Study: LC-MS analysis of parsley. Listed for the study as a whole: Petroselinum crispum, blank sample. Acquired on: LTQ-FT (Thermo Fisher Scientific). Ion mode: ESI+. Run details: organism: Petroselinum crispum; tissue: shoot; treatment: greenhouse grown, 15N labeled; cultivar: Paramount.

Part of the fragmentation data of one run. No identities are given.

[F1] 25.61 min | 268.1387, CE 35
150.123 [51]
151.032 [31]
212.003 [10]
215.022 [10]
222.104 [24]
226.986 [12]
232.125 [26]
233.079 [28]
249.893 [67]
250.827 [100]

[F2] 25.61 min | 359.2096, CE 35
105.986 [2]
150.937 [100]
152.065 [78]
197.133 [77]
257.159 [4]
298.240 [2]
313.237 [11]
314.022 [27]
340.395 [68]
341.393 [23]

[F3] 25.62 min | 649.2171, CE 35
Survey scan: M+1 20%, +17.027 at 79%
338.027 [24]
367.752 [45]
371.457 [24]
444.319 [32]
456.482 [80]
488.159 [35]
529.463 [34]
547.523 [41]
559.712 [23]
632.218 [100]

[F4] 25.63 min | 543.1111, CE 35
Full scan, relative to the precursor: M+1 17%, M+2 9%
233.021 [7]
309.116 [12]
319.051 [5]
336.188 [11]
337.046 [100]
412.155 [15]
413.101 [70]
524.244 [2]
525.153 [10]

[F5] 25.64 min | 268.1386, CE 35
88.890 [15]
135.918 [15]
150.019 [100]
151.021 [72]
222.087 [19]
227.076 [11]
232.211 [24]
232.963 [34]
250.031 [70]
250.924 [91]

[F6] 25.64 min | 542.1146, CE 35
232.113 [4]
233.104 [7]
308.023 [13]
309.031 [6]
319.132 [6]
336.015 [93]
337.023 [63]
411.969 [100]
413.112 [24]
524.235 [15]

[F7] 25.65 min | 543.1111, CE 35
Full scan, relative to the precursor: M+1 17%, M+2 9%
232.969 [7]
309.027 [8]
309.977 [6]
318.941 [4]
336.976 [100]
338.014 [61]
413.041 [78]
414.075 [48]
525.098 [9]
526.137 [12]

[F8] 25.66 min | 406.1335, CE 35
140.910 [7]
180.088 [11]
181.083 [26]
226.996 [100]
273.240 [9]
359.716 [9]
361.305 [10]
387.286 [18]
388.148 [18]
389.104 [7]

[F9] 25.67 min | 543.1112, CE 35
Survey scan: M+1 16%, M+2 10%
233.013 [6]
308.992 [12]
319.044 [6]
336.320 [17]
337.032 [100]
412.203 [16]
413.041 [70]
524.323 [2]
525.230 [11]

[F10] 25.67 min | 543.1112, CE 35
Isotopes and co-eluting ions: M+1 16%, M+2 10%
233.097 [7]
309.012 [10]
310.094 [5]
318.918 [5]
337.044 [100]
338.044 [60]
413.054 [84]
414.067 [52]
525.191 [10]
526.263 [10]

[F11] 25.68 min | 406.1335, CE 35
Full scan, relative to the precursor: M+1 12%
180.203 [12]
181.059 [21]
226.105 [6]
227.030 [100]
243.288 [5]
321.354 [4]
360.034 [5]
368.926 [6]
387.260 [9]
398.020 [5]

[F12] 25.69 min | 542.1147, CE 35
232.064 [4]
233.073 [5]
308.006 [10]
309.116 [7]
319.105 [4]
336.003 [89]
337.054 [51]
412.003 [100]
412.979 [22]
524.169 [18]

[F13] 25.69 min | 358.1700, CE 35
132.997 [2]
150.980 [100]
312.898 [16]

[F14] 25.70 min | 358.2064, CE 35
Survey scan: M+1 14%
133.059 [3]
150.984 [100]
312.260 [4]
312.892 [14]
340.365 [11]

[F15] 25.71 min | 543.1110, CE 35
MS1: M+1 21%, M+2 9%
233.055 [6]
308.978 [11]
319.020 [5]
336.020 [9]
337.045 [100]
412.244 [16]
413.072 [68]
524.222 [2]
525.220 [10]

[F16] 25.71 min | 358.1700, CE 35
133.026 [2]
151.061 [100]
294.795 [3]
312.303 [4]
312.978 [14]
340.420 [12]

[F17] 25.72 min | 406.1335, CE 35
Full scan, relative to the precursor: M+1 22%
179.942 [6]
181.095 [34]
226.987 [100]
243.831 [14]
272.987 [4]
274.190 [4]
346.355 [8]
361.255 [6]
387.444 [7]
388.204 [18]

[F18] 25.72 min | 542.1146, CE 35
232.097 [4]
233.106 [6]
308.010 [12]
309.115 [6]
319.045 [5]
335.976 [100]
337.061 [58]
411.975 [91]
413.048 [21]
524.109 [19]

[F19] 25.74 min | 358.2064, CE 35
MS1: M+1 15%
133.038 [3]
151.006 [100]
294.916 [3]
313.020 [13]
339.726 [2]

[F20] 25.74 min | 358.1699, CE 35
133.079 [3]
151.081 [100]
294.838 [3]
312.844 [15]
340.365 [11]

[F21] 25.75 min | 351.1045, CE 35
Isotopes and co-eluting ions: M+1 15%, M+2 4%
189.048 [24]
247.187 [10]
255.981 [21]
289.086 [16]
305.186 [52]
308.328 [14]
315.241 [16]
319.099 [13]
323.226 [19]
333.157 [100]

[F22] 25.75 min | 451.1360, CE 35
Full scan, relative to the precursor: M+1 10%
138.961 [6]
156.925 [100]
433.041 [4]

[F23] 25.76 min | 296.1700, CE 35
166.179 [16]
204.255 [15]
206.149 [23]
235.215 [17]
239.109 [14]
250.172 [17]
251.177 [100]
268.059 [24]
279.061 [46]
287.039 [33]

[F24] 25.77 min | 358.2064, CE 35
133.048 [3]
150.978 [100]
295.060 [4]
312.779 [16]

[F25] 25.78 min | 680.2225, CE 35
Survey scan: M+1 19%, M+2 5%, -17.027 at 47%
254.876 [26]
298.871 [47]
306.908 [41]
322.811 [18]
364.213 [25]
364.857 [100]
452.831 [21]
454.848 [19]
470.742 [32]
662.224 [65]

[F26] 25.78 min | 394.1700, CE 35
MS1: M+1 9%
179.048 [11]
180.826 [14]
196.967 [100]
287.181 [6]
323.113 [12]
340.854 [11]
348.061 [13]
352.157 [13]
364.036 [39]
376.203 [21]

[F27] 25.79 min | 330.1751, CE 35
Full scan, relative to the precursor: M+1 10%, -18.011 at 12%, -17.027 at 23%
106.020 [5]
150.952 [30]
168.135 [5]
196.112 [8]
255.148 [4]
258.928 [5]
286.319 [5]
295.077 [9]
312.327 [100]
313.017 [99]

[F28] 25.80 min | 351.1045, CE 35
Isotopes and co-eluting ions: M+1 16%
189.022 [30]
221.247 [15]
256.092 [49]
295.328 [13]
305.163 [33]
307.310 [12]
308.240 [20]
315.056 [14]
318.966 [12]
333.244 [100]

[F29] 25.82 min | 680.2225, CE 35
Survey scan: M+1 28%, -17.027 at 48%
255.074 [29]
280.799 [25]
298.875 [60]
307.108 [36]
364.259 [27]
364.949 [95]
472.686 [44]
644.195 [15]
644.977 [14]
662.554 [100]

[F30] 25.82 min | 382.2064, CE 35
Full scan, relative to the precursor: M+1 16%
132.908 [41]
137.047 [27]
167.050 [81]
220.167 [36]
279.840 [22]
293.124 [91]
336.883 [30]
339.329 [21]
364.087 [100]
365.145 [22]
